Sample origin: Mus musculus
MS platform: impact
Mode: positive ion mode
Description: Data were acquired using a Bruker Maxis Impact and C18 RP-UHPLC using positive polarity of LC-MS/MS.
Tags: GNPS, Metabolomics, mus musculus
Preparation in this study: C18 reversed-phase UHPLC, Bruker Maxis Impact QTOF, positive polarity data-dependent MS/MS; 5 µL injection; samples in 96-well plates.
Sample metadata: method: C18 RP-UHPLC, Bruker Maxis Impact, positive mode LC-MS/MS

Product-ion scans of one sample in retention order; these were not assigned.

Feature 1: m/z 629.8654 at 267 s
(136.0719,999)|(292.1215,707)|(183.1428,533)|(181.0919,503)|(231.1637,472)|(421.1589,432)|(211.1380,430)|(86.0942,400)|(593.2870,394)|(565.2932,371)

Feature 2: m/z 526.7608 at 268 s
(120.0769,999)|(217.1274,511)|(227.0961,471)|(219.1424,390)|(245.1211,371)|(166.0816,286)|(247.1368,284)|(199.1018,245)|(169.0919,187)|(318.1722,117)

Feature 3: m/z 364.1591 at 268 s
(120.0772,999)|(326.1352,458)|(103.0519,219)|(121.0814,68)|(284.1244,60)|(285.1208,57)|(171.0719,56)|(221.0883,54)|(275.1190,52)|(317.1301,50)

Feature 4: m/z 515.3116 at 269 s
(365.1819,999)|(478.2629,493)|(110.0679,402)|(183.1438,260)|(347.1745,242)|(366.1857,209)|(251.1432,165)|(86.0943,151)|(479.2657,140)|(223.1492,133)

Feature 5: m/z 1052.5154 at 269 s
(491.2355,999)|(735.3492,819)|(1052.5143,558)|(326.1615,355)|(736.3521,343)|(227.0958,288)|(492.2380,268)|(806.3837,224)|(570.2745,190)|(471.2095,164)

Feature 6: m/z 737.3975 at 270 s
(342.2289,999)|(183.1437,697)|(211.1380,604)|(217.0757,414)|(343.2318,223)|(245.1785,204)|(615.3123,192)|(615.8138,155)|(110.0684,139)|(189.0817,136)

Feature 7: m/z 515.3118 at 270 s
(365.1809,999)|(478.2622,519)|(183.1433,390)|(110.0676,331)|(251.1436,291)|(347.1697,274)|(366.1856,229)|(211.1386,193)|(223.1512,186)|(479.2713,184)

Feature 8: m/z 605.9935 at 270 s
(187.1380,999)|(147.0713,649)|(219.1065,455)|(120.0777,400)|(130.0459,398)|(191.1121,354)|(215.1331,252)|(180.0968,247)|(183.1455,194)|(211.1380,190)

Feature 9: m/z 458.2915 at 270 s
(251.1423,999)|(364.2247,734)|(376.1868,413)|(120.0768,392)|(223.1492,252)|(110.0694,215)|(183.1442,195)|(166.0561,175)|(211.1365,170)|(234.1197,167)

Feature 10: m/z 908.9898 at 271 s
(470.2826,999)|(187.1380,715)|(147.0708,610)|(260.1532,575)|(215.1311,539)|(211.1362,480)|(908.9920,367)|(324.2166,260)|(471.2868,234)|(431.2043,205)

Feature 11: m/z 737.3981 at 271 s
(342.2297,999)|(183.1437,875)|(211.1371,673)|(217.0752,515)|(343.2300,294)|(229.1484,254)|(245.1790,252)|(615.3111,218)|(110.0683,217)|(70.0640,187)

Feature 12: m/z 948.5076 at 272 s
(948.5075,999)|(307.1197,924)|(279.1255,819)|(436.1583,649)|(730.9318,406)|(441.2945,405)|(745.3555,330)|(731.4326,329)|(231.1631,297)|(169.1283,266)

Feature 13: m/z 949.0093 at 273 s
(307.1199,999)|(279.1257,928)|(949.0096,698)|(436.1598,581)|(730.9314,377)|(441.2954,369)|(169.1286,297)|(136.0710,294)|(197.1222,288)|(231.1637,283)

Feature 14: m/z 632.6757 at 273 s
(279.1245,999)|(307.1187,685)|(136.0710,579)|(197.1225,279)|(436.1591,276)|(231.1622,261)|(280.1294,232)|(169.1300,228)|(86.0949,212)|(70.0643,182)

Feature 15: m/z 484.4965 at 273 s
(151.0712,999)|(136.0711,362)|(355.2531,295)|(289.1705,221)|(279.1246,215)|(152.0728,146)|(175.0709,140)|(191.1015,127)|(116.0687,108)|(307.1168,93)

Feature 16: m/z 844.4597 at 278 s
(342.2288,999)|(187.1385,811)|(215.1327,419)|(211.1379,351)|(183.1434,299)|(343.2315,188)|(844.4609,184)|(431.2012,147)|(245.1790,111)|(188.1421,100)

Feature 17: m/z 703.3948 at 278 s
(136.0717,999)|(231.1635,878)|(199.1742,835)|(292.1199,809)|(227.1690,747)|(86.0942,677)|(647.3227,509)|(421.1596,480)|(169.1294,310)|(258.1007,291)

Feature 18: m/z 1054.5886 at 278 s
(1054.5895,999)|(647.3203,565)|(292.1204,332)|(227.1688,297)|(421.1594,289)|(441.2943,269)|(518.2810,200)|(136.0711,199)|(648.3242,191)|(199.1749,166)

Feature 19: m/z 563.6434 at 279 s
(187.1388,999)|(110.0685,244)|(215.1319,225)|(183.1448,168)|(188.1419,126)|(86.0941,108)|(217.0771,96)|(142.1189,84)|(132.0986,74)|(431.1996,69)

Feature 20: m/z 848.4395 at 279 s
(187.1385,999)|(342.2290,882)|(215.1326,464)|(211.1376,395)|(183.1438,374)|(343.2321,228)|(431.2008,140)|(188.1416,139)|(844.9608,134)|(245.1786,117)

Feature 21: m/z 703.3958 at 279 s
(136.0711,999)|(292.1199,859)|(86.0944,776)|(199.1741,758)|(227.1680,758)|(231.1631,710)|(421.1589,547)|(647.3211,423)|(181.0923,355)|(258.1010,345)

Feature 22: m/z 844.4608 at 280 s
(342.2287,999)|(187.1385,993)|(215.1329,437)|(211.1384,410)|(183.1440,342)|(343.2311,179)|(431.2021,177)|(844.4594,155)|(245.1783,128)|(316.1778,105)

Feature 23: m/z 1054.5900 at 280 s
(1054.5900,999)|(647.3207,731)|(292.1208,509)|(227.1686,455)|(421.1595,422)|(441.2945,373)|(518.2816,307)|(136.0716,305)|(199.1749,256)|(648.3248,246)

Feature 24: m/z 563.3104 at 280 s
(187.1383,999)|(413.2933,421)|(110.0688,294)|(215.1314,268)|(183.1423,231)|(86.0933,193)|(70.0646,179)|(136.0712,159)|(188.1419,147)|(211.1372,132)

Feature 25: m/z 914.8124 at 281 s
(475.2083,999)|(583.3052,912)|(227.0956,791)|(653.3391,763)|(453.2325,659)|(340.1484,518)|(326.1613,475)|(455.2512,441)|(342.1715,399)|(584.3107,367)

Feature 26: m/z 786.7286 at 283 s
(187.1387,999)|(156.0717,347)|(215.1323,333)|(110.0681,227)|(211.1379,180)|(287.1093,147)|(188.1432,140)|(183.1436,138)|(200.1340,134)|(710.3423,102)

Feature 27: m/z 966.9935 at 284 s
(583.3077,999)|(475.2079,865)|(227.0963,740)|(326.1624,461)|(638.3350,389)|(235.1370,368)|(455.2527,360)|(584.3085,343)|(245.1214,299)|(342.1719,286)

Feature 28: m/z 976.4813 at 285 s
(235.1374,999)|(217.1270,832)|(136.0720,593)|(340.1523,584)|(245.1213,551)|(263.1311,535)|(475.2084,391)|(710.0137,352)|(453.2345,343)|(709.6820,343)

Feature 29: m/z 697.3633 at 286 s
(187.1388,999)|(188.0646,727)|(292.1208,470)|(205.0904,417)|(215.1336,319)|(86.0945,200)|(183.1445,183)|(211.1393,164)|(146.0540,134)|(159.0864,128)

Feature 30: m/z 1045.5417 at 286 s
(743.3865,999)|(1045.5408,870)|(292.1206,650)|(187.1396,639)|(215.1323,580)|(420.1758,555)|(452.2726,429)|(205.0910,380)|(402.1638,358)|(744.3901,338)

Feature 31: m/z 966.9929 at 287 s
(583.3060,999)|(227.0950,799)|(475.2075,676)|(235.1357,550)|(455.2528,527)|(326.1657,469)|(638.3329,450)|(584.3134,374)|(342.1721,344)|(296.1880,329)

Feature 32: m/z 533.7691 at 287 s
(120.0777,999)|(180.0968,630)|(227.0957,435)|(219.1448,374)|(217.1268,317)|(245.1210,293)|(465.2371,290)|(247.1373,216)|(447.2264,174)|(199.1019,172)

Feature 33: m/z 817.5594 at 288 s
(355.2527,999)|(373.2630,498)|(356.2573,229)|(374.2661,149)|(337.2431,91)|(159.1120,43)|(161.1290,37)|(338.2477,33)|(353.2360,33)

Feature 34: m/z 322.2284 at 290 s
(322.2287,999)|(290.2023,526)|(291.2051,80)|(179.1237,78)|(122.0560,57)|(262.2115,37)|(192.1327,35)|(292.2117,32)

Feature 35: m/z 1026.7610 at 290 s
(300.1833,999)|(201.1177,897)|(173.1229,473)|(463.2401,292)|(136.0719,233)|(475.2081,222)|(245.1206,219)|(340.1498,215)|(638.3311,171)|(301.1845,171)

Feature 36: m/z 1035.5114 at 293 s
(640.3488,999)|(392.1819,605)|(323.1615,462)|(410.1929,363)|(641.3524,362)|(491.2488,312)|(120.0768,257)|(395.2174,213)|(526.2545,172)|(393.1836,158)

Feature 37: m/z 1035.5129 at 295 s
(640.3481,999)|(392.1826,562)|(323.1622,458)|(410.1912,366)|(641.3505,340)|(491.2477,309)|(120.0776,240)|(526.2538,163)|(395.2175,163)|(543.2986,160)

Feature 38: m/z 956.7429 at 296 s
(583.3062,999)|(475.2097,916)|(340.1523,734)|(227.0963,728)|(226.1124,444)|(638.3318,441)|(326.1606,432)|(187.1382,379)|(455.2509,352)|(584.3085,340)

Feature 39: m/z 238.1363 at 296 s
(178.1177,999)|(136.1086,256)|(148.0707,154)|(109.0618,68)|(179.1210,59)|(149.0794,51)|(150.1247,43)|(117.0690,39)|(238.1384,38)

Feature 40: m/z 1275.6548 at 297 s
(475.2090,999)|(583.3072,659)|(1057.5077,385)|(227.0964,328)|(326.1612,323)|(638.3318,300)|(1032.5782,251)|(476.2119,229)|(584.3096,205)|(1058.5111,186)

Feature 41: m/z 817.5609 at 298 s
(355.2537,999)|(373.2633,822)|(356.2578,371)|(201.1175,248)|(374.2682,197)|(120.0771,174)|(187.1392,136)|(337.2454,131)|(183.1435,105)|(173.1219,103)

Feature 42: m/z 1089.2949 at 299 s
(640.3481,999)|(392.1815,500)|(323.1620,380)|(641.3500,365)|(410.1933,346)|(491.2477,340)|(187.1389,293)|(120.0773,176)|(526.2562,174)|(395.2194,165)

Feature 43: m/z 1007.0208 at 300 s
(583.3080,999)|(475.2104,998)|(227.0958,616)|(300.1832,608)|(340.1535,565)|(638.3334,545)|(455.2514,471)|(584.3086,470)|(326.1600,418)|(453.2328,380)

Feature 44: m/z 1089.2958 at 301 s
(640.3486,999)|(392.1819,477)|(323.1617,353)|(641.3516,313)|(410.1920,307)|(491.2476,301)|(187.1388,296)|(395.2176,191)|(120.0779,172)|(526.2569,163)

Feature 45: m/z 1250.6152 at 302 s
(640.3482,999)|(231.0914,423)|(203.0968,311)|(641.3522,310)|(318.1199,163)|(244.1223,153)|(410.1929,132)|(533.2032,126)|(216.0914,125)|(509.2557,122)

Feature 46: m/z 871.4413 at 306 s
(187.1387,999)|(392.1811,368)|(215.1336,340)|(120.0776,326)|(323.1627,292)|(640.3470,263)|(410.1910,220)|(296.1510,169)|(395.2232,144)|(641.3522,139)

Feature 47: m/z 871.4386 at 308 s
(187.1397,999)|(392.1816,376)|(215.1330,364)|(640.3484,358)|(410.1948,316)|(323.1653,312)|(395.2202,260)|(120.0778,253)|(251.1428,203)|(295.1320,186)

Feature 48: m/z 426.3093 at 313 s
(355.2537,999)|(356.2572,294)|(245.1469,77)|(373.2640,76)|(213.1582,72)|(337.2443,48)|(199.1426,45)|(357.2595,42)|(145.0964,42)|(159.1120,40)

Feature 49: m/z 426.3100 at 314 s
(355.2533,999)|(356.2574,316)|(373.2633,82)|(213.1585,78)|(147.1140,64)|(245.1460,56)|(199.1427,50)|(145.0975,43)|(261.1768,40)|(337.2411,40)

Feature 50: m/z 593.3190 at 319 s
(180.0972,999)|(303.1621,582)|(343.1573,177)|(304.1653,124)|(344.1627,115)|(181.1001,110)|(468.2356,93)|(124.0714,57)|(469.2341,38)

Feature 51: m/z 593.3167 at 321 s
(180.0974,999)|(303.1620,407)|(181.1008,114)|(470.2513,82)|(304.1657,73)|(345.1737,64)|(343.1543,62)|(344.1645,39)|(305.1762,38)|(468.2403,32)

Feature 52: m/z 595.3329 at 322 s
(180.0974,999)|(303.1621,356)|(181.1003,129)|(304.1641,82)|(470.2542,67)|(124.0721,40)

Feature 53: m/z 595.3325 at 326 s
(180.0972,999)|(303.1617,149)|(181.1003,106)|(305.1780,55)|(304.1640,38)

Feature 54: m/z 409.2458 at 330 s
(409.2471,999)|(95.0844,489)|(407.2261,480)

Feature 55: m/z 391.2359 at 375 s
(391.2344,999)|(371.2869,108)|(133.0994,94)|(149.1271,67)|(135.1124,63)|(161.1281,54)|(159.1163,52)

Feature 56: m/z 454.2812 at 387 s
(313.2668,999)|(314.2695,216)|(282.2727,162)|(155.0073,41)|(283.2790,32)

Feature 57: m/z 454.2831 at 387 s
(313.2668,999)|(282.2748,226)|(314.2685,207)|(283.2754,45)|(95.0847,39)|(155.0060,38)|(98.9822,34)|(239.2334,30)

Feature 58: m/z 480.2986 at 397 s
(339.2821,999)|(340.2869,278)|(308.2873,173)|(309.2908,49)|(341.2885,42)|(135.1135,41)|(265.2492,38)|(95.0835,33)

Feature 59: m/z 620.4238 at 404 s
(539.9935,999)|(477.9803,409)|(558.0046,352)|(277.2097,276)|(475.9832,261)|(133.0822,255)|(233.1849,216)|(393.9615,206)|(455.9781,151)|(413.9655,149)

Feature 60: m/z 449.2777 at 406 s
(449.2785,999)|(419.1757,85)|(401.1593,79)|(137.0557,72)|(191.1036,46)
